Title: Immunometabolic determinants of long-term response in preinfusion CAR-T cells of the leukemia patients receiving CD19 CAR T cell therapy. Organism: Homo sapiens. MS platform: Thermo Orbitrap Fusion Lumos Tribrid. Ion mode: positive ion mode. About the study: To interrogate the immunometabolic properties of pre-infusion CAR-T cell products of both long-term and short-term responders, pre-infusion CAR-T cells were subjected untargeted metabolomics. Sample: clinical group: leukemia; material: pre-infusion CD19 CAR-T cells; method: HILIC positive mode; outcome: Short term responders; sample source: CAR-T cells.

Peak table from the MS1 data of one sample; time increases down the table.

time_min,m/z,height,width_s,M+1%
11.33,110.060,3.2e5,87,11
11.33,126.066,1.6e5,76,-
11.34,174.076,1.1e5,51,-
11.35,169.097,2.3e5,84,-
11.35,97.991,1.8e5,45,-
11.35,167.081,1.7e5,61,-
11.35,162.076,1.3e5,108,-
11.35,136.065,1.3e5,3,-
11.36,101.107,6.1e5,58,-
11.36,95.060,5.0e5,20,-
11.36,139.018,1.1e5,11,-
11.36,145.097,8.8e5,82,-
11.36,130.086,1.8e5,77,-
11.37,127.087,9.0e5,64,9
11.37,201.123,7.8e5,63,-
11.37,83.060,6.9e5,10,-
11.37,74.096,6.9e5,6,-
11.37,111.092,2.4e5,41,-
11.37,115.123,2.0e5,54,-
11.37,174.132,1.8e5,48,-
11.37,94.065,1.5e5,60,-
11.38,104.071,6.2e5,11,-
11.38,297.991,2.8e5,35,-
11.38,137.071,2.7e5,29,-
11.38,141.066,2.4e5,100,-
11.38,189.123,2.1e5,59,-
11.38,84.044,1.7e5,68,-
11.38,175.108,1.6e5,60,-
11.38,199.039,1.2e5,51,-
11.39,135.055,1.5e5,60,-
11.39,178.072,1.2e5,74,-
11.40,114.111,2.5e5,60,-
11.41,141.005,1.6e5,52,-
11.42,95.060,4.6e5,3,-
11.42,85.076,4.0e5,42,-
11.42,197.103,2.2e5,8,-
11.42,141.102,1.9e5,60,-
11.42,179.093,1.6e5,17,-
11.42,128.118,1.2e5,22,-
11.42,100.063,1.1e5,12,-
11.42,196.119,9.7e4,15,-
11.44,96.044,9.9e5,31,-
11.44,129.102,9.7e5,44,-
11.44,200.023,8.6e5,50,-
11.44,159.149,1.7e5,51,-
11.44,262.982,1.2e5,47,-
11.45,124.087,7.7e5,5,-
11.45,111.055,5.7e5,76,-
11.45,86.060,4.0e5,17,-
11.45,88.076,3.9e5,26,-
11.45,125.036,2.2e5,76,-
11.46,157.097,3.8e5,68,-
11.46,139.087,1.7e5,63,-
11.46,134.071,1.3e5,71,-
11.46,126.103,1.3e5,32,-
11.46,116.090,1.2e5,62,-
11.46,166.097,1.1e5,47,-
11.46,152.082,1.1e5,66,-
11.47,137.071,2.8e5,18,-
11.48,132.102,3.8e5,56,-
11.48,143.118,3.0e5,55,-
11.48,87.055,2.6e5,112,-
11.48,187.144,1.9e5,55,-
11.48,119.060,1.6e5,62,-
11.48,102.091,1.3e5,92,-
11.48,199.169,1.3e5,129,-
11.48,133.076,1.1e5,57,-
11.48,108.081,1.0e5,49,-
11.49,125.071,5.9e5,7,-
11.50,98.060,1.4e5,101,-
11.51,104.071,6.4e5,5,-
11.51,137.065,4.9e5,92,-
11.51,74.060,2.5e5,57,-
11.51,199.108,1.3e5,68,-
11.52,151.097,2.9e5,67,-
11.52,120.056,1.2e5,83,-
11.54,239.149,2.4e5,68,-
11.54,96.044,8.9e5,4,-
11.55,214.988,2.1e5,67,-
11.55,193.930,1.1e5,16,-
11.56,124.087,2.7e5,2,-
11.56,157.134,1.5e5,51,-
11.56,313.964,1.1e5,29,-
11.57,90.091,9.8e5,2,-
11.57,197.001,7.6e5,52,-
11.57,242.983,1.8e5,83,-
11.57,217.105,1.7e5,6,-
11.57,116.107,1.2e5,63,-
11.58,291.907,1.1e5,17,-
11.58,234.957,1.0e5,46,-
11.58,139.018,9.1e4,14,-
11.59,83.060,6.5e5,8,-
11.59,180.979,3.6e5,54,-
11.59,177.958,2.0e5,57,-
11.59,196.951,1.1e5,12,-
11.59,154.005,9.6e4,49,-
11.60,74.096,6.7e5,9,-
11.60,274.274,3.0e5,12,23
11.60,218.934,1.7e5,56,-
11.60,173.985,1.7e5,46,-
11.60,228.196,1.3e5,13,-
11.60,256.890,1.1e5,52,-
11.60,111.080,1.0e5,13,-
11.61,288.253,2.3e5,13,-
11.61,200.201,1.5e5,15,-
11.61,352.321,1.3e5,9,-
11.61,256.300,1.1e5,7,-
11.61,141.079,9.0e4,65,-
11.64,214.253,9.0e4,12,-
11.65,74.096,6.8e5,4,-
11.65,181.122,9.2e4,17,-
11.66,98.071,3.0e5,3,-
11.66,150.091,1.9e5,49,-
11.66,149.023,1.1e5,43,-
11.67,391.284,1.6e5,8,30
11.69,192.102,1.1e5,16,-
11.71,83.060,5.6e5,3,-
11.71,262.907,1.8e5,9,-
11.71,236.998,1.5e5,9,-
11.71,97.065,1.4e5,14,-
11.71,164.930,1.3e5,5,-
11.71,142.159,1.1e5,11,-
11.71,266.173,9.1e4,6,-
11.73,85.076,5.6e5,2,-
11.73,297.991,3.2e5,2,-
11.73,315.964,1.5e5,3,-
11.74,99.079,1.4e5,4,-
11.75,72.068,2.4e5,5,-
11.76,125.090,6.5e5,3,-
11.76,101.071,4.5e5,3,-
11.78,197.103,8.2e5,5,9
11.78,100.063,7.4e5,5,-
11.78,83.060,6.4e5,3,-
11.78,102.055,3.2e5,6,-
11.78,202.108,2.4e5,6,-
11.78,196.119,2.1e5,5,-
11.78,85.040,1.7e5,7,-
11.78,75.055,1.2e5,6,-
11.78,125.084,9.5e4,3,-
11.78,161.082,9.1e4,6,-
11.79,99.055,7.4e5,8,4
11.79,81.045,6.7e5,6,-
11.79,179.093,6.1e5,5,7
11.79,101.071,6.1e5,3,-
11.79,104.071,5.4e5,7,-
11.79,111.092,4.7e5,8,-
11.79,163.098,3.7e5,3,-
11.79,137.082,3.3e5,5,-
11.79,100.039,3.2e5,5,-
11.79,86.060,3.0e5,36,-
11.79,103.087,2.8e5,8,-
11.79,99.068,2.3e5,5,-
11.79,178.109,1.9e5,5,-
11.79,130.097,1.8e5,7,-
11.79,239.114,1.7e5,5,-
11.79,117.066,1.6e5,7,-
11.79,99.092,1.5e5,12,-
11.79,96.056,1.5e5,8,-
11.79,154.098,1.5e5,4,-
11.79,119.081,1.4e5,6,-
11.79,96.068,1.3e5,6,-
11.79,121.064,1.2e5,7,-
11.79,181.109,1.1e5,5,-
11.79,176.106,1.1e5,3,-
11.79,128.082,1.0e5,7,-
11.79,136.087,9.9e4,5,-
11.79,138.102,9.8e4,6,-
11.79,142.097,9.5e4,8,-
11.80,126.103,5.5e5,7,7
11.80,113.071,4.9e5,10,-
11.80,111.055,4.0e5,3,-
11.80,128.118,3.8e5,6,-
11.80,97.076,3.8e5,100,10
11.80,122.071,3.2e5,6,-
11.80,112.087,2.9e5,7,-
11.80,153.114,2.0e5,7,-
11.80,138.066,1.4e5,15,-
11.80,114.103,1.3e5,5,-
11.81,96.044,5.6e5,4,-
11.83,155.129,1.1e5,5,-
11.83,83.060,6.3e5,9,-
11.83,137.071,1.8e5,4,-
11.85,74.096,5.6e5,10,-
11.86,663.454,7.1e5,9,46
11.86,137.071,1.7e5,21,-
11.86,680.480,1.3e5,9,44
11.87,99.055,4.1e5,4,-
11.91,178.285,1.5e5,3,-
11.92,90.091,5.0e5,20,-
11.95,142.948,4.0e5,25,-
11.96,83.060,5.6e5,2,-
11.96,104.071,3.4e5,50,-
11.97,74.096,6.1e5,5,-
11.99,236.998,1.4e5,36,-
11.99,97.065,1.2e5,17,-
12.00,83.060,6.3e5,6,-
12.00,164.930,1.3e5,25,-
12.04,74.096,5.5e5,2,-
12.05,130.159,9.0e5,33,-
12.07,74.096,6.2e5,9,-
12.07,95.060,2.8e5,20,-
12.08,87.092,6.9e5,10,-
12.08,96.044,4.3e5,6,-
12.13,99.055,3.3e5,6,-
12.13,128.118,1.8e5,6,-
12.16,83.060,6.4e5,7,-
12.26,101.071,7.6e5,22,-
12.26,86.079,1.1e5,14,-
12.26,158.092,1.1e5,10,-
12.30,87.092,6.4e5,14,-
12.30,126.103,3.3e5,3,-
12.30,128.118,2.5e5,5,-
12.30,112.087,1.6e5,5,-
12.31,153.113,1.5e5,8,-
12.34,99.055,4.1e5,13,-
12.36,81.045,4.0e5,6,-
12.39,83.060,9.1e5,17,5
12.39,110.071,4.0e5,13,-
12.39,163.098,1.5e5,10,-
12.39,119.081,1.4e5,8,-
12.39,86.084,1.3e5,6,-
12.40,140.082,6.4e5,5,-
12.40,95.060,3.3e5,27,-
12.40,179.093,1.5e5,10,-
12.40,197.103,1.3e5,7,-
12.49,684.203,1.1e5,183,-
12.50,107.967,1.3e5,24,-
12.51,83.060,7.9e5,4,-
12.51,101.071,7.0e5,2,-
12.51,87.092,5.1e5,24,-
12.51,140.082,4.7e5,2,-
12.51,110.071,4.7e5,2,-
12.51,122.071,3.6e5,2,-
12.51,111.092,2.7e5,2,-
12.56,124.087,8.7e5,2,-
12.56,98.071,4.1e5,2,-
12.56,110.071,2.6e5,2,-
12.56,111.092,2.5e5,2,-
12.58,83.060,5.7e5,14,-
12.59,74.096,7.9e5,39,-
12.67,124.087,7.3e5,2,-
12.67,85.076,6.8e5,3,-
12.67,98.071,4.7e5,5,-
12.71,124.087,8.8e5,3,6
12.78,282.222,1.0e5,34,-
12.79,111.080,1.5e5,29,-
12.80,97.065,2.5e5,33,-
12.80,341.158,1.7e5,3,-
12.80,202.089,1.5e5,3,-
12.80,266.173,1.5e5,34,-
12.80,178.285,1.4e5,4,-
12.80,162.907,1.4e5,33,-
12.80,313.163,1.3e5,2,-
12.80,374.303,1.2e5,4,-
12.80,397.184,1.1e5,3,-
12.80,385.183,1.0e5,14,-
12.80,353.158,1.0e5,6,-
12.80,369.189,1.0e5,71,-
12.80,295.116,9.2e4,10,-
12.80,436.340,9.2e4,4,-
12.80,252.158,9.1e4,31,-
12.81,81.045,1.0e6,4,-
12.81,197.103,1.4e5,20,-
12.85,97.076,6.3e5,4,-
12.86,110.071,8.2e5,32,7
12.86,112.087,4.3e5,9,-
12.86,119.082,3.1e5,8,-
12.86,137.082,2.1e5,9,-
12.87,123.055,8.5e5,2,-
12.89,115.087,7.1e5,7,-
12.89,136.087,2.8e5,22,-
12.91,81.045,1.0e6,9,-
12.92,123.055,9.2e5,30,-
12.93,74.096,6.4e5,5,-
12.97,127.087,5.8e5,14,-
13.00,138.102,1.8e5,6,-
13.00,175.098,9.1e4,16,-
13.01,74.096,6.8e5,7,-
13.04,131.118,1.0e6,3,-
13.05,124.052,9.9e5,11,-
13.05,97.065,2.6e5,18,-
13.08,131.118,1.0e6,2,-
13.09,121.064,1.2e5,20,-
13.11,74.096,7.7e5,5,-
13.16,81.045,7.8e5,5,-
13.19,74.096,8.0e5,4,-
13.20,115.087,7.5e5,55,-
13.20,268.104,5.3e5,124,-
13.20,137.065,3.3e5,102,-
13.20,412.342,9.5e4,30,-
13.21,127.087,5.8e5,14,-
13.21,154.072,9.6e4,78,-
13.23,81.045,9.7e5,3,-
13.25,97.076,6.8e5,5,-
13.26,124.052,1.0e6,7,-
13.26,74.096,9.2e5,4,-
13.26,360.202,9.6e4,47,-
13.32,131.118,1.0e6,4,-
13.36,680.480,9.1e4,31,-
13.37,110.071,6.8e5,11,-
13.37,97.076,6.3e5,6,-
13.40,214.984,9.1e4,26,-
13.41,140.082,9.7e5,13,-
13.41,156.077,9.3e4,42,-
13.43,123.080,7.2e5,71,-
13.50,332.170,9.8e4,41,-
13.51,123.055,9.8e5,8,-
13.51,127.087,6.4e5,31,-
13.51,178.285,1.4e5,7,-
13.52,97.065,3.7e5,28,-
13.54,131.118,1.0e6,6,-
13.56,138.102,1.9e5,24,-
13.59,97.076,9.7e5,12,-
13.59,161.082,2.4e5,5,-
13.59,124.092,9.1e4,4,-
13.60,123.080,5.9e5,2,-
13.60,97.065,3.0e5,2,-
13.62,123.055,9.0e5,6,-
13.62,112.087,7.8e5,6,-
13.62,163.098,6.9e5,4,-
13.62,95.060,6.3e5,48,-
13.62,165.113,3.5e5,5,-
13.62,190.109,3.5e5,5,-
13.62,86.084,3.5e5,6,-
13.62,119.081,3.5e5,6,-
13.62,137.082,3.3e5,5,-
13.62,179.093,3.3e5,6,-
13.62,136.087,3.1e5,6,-
13.62,150.103,1.7e5,6,-
13.62,167.129,1.5e5,25,-
13.62,231.135,1.3e5,10,-
13.62,220.119,1.3e5,6,-
13.62,214.108,1.1e5,8,-
13.62,114.102,9.5e4,24,-
13.62,223.119,9.3e4,14,-
13.62,218.103,9.1e4,4,-
13.63,131.118,9.1e5,3,-
13.63,100.076,7.8e5,49,8
13.63,96.068,2.4e5,10,-
13.63,96.056,2.4e5,5,-
13.67,123.080,6.3e5,4,-
13.67,127.075,9.3e4,34,-
13.69,100.063,3.1e5,6,-
13.69,114.074,1.4e5,13,-
13.69,183.088,1.4e5,14,-
13.69,102.055,1.3e5,28,-
13.69,82.048,1.1e5,8,-
13.69,141.085,1.0e5,11,-
13.72,124.052,9.0e5,4,-
13.73,111.080,2.0e5,49,-
13.74,110.071,8.2e5,8,-
13.76,163.112,9.8e4,90,-
13.77,122.071,9.4e5,5,-
13.77,136.087,4.6e5,4,-
13.77,86.084,3.6e5,4,-
13.77,165.113,3.2e5,5,-
13.77,155.974,1.6e5,5,-
13.77,108.056,1.4e5,9,-
13.77,103.050,1.3e5,9,-
13.77,189.113,1.2e5,13,-
13.77,256.130,1.0e5,9,-
13.77,123.067,9.2e4,42,-
13.77,164.118,9.2e4,7,-
13.78,153.114,2.8e5,5,-
13.80,124.052,9.5e5,4,-
13.80,97.065,3.3e5,17,-
13.80,164.082,9.2e4,13,-
13.81,131.118,1.0e6,4,-
13.81,123.080,7.9e5,9,-
13.81,325.164,1.0e5,105,-
13.81,249.148,9.1e4,25,-
13.83,124.052,9.5e5,12,8
13.83,123.055,8.7e5,12,-
13.83,137.082,4.4e5,5,-
13.83,200.093,1.5e5,13,-
13.83,176.106,1.3e5,6,-
13.83,139.097,1.3e5,22,-
13.83,108.056,1.2e5,14,-
13.83,206.140,1.1e5,4,-
13.83,153.077,9.5e4,18,-
13.84,297.243,9.0e4,82,-
13.85,123.080,6.8e5,7,-
13.85,111.080,2.0e5,6,-
13.87,86.084,3.5e5,4,-
13.87,158.092,2.2e5,5,-
13.87,124.090,1.3e5,4,-
13.87,142.061,1.3e5,16,-
13.88,95.060,7.6e5,13,-
13.88,136.087,4.8e5,5,-
13.88,119.081,3.5e5,3,-
13.88,190.109,3.5e5,3,-
13.88,76.039,2.6e5,10,-
13.88,197.103,1.9e5,9,-
13.88,121.063,1.8e5,10,-
13.88,241.119,1.4e5,13,-
13.88,156.077,1.2e5,27,-
13.88,206.104,1.2e5,25,-
13.88,203.103,1.1e5,9,-
13.88,230.139,1.1e5,31,-
13.88,82.052,9.5e4,11,-
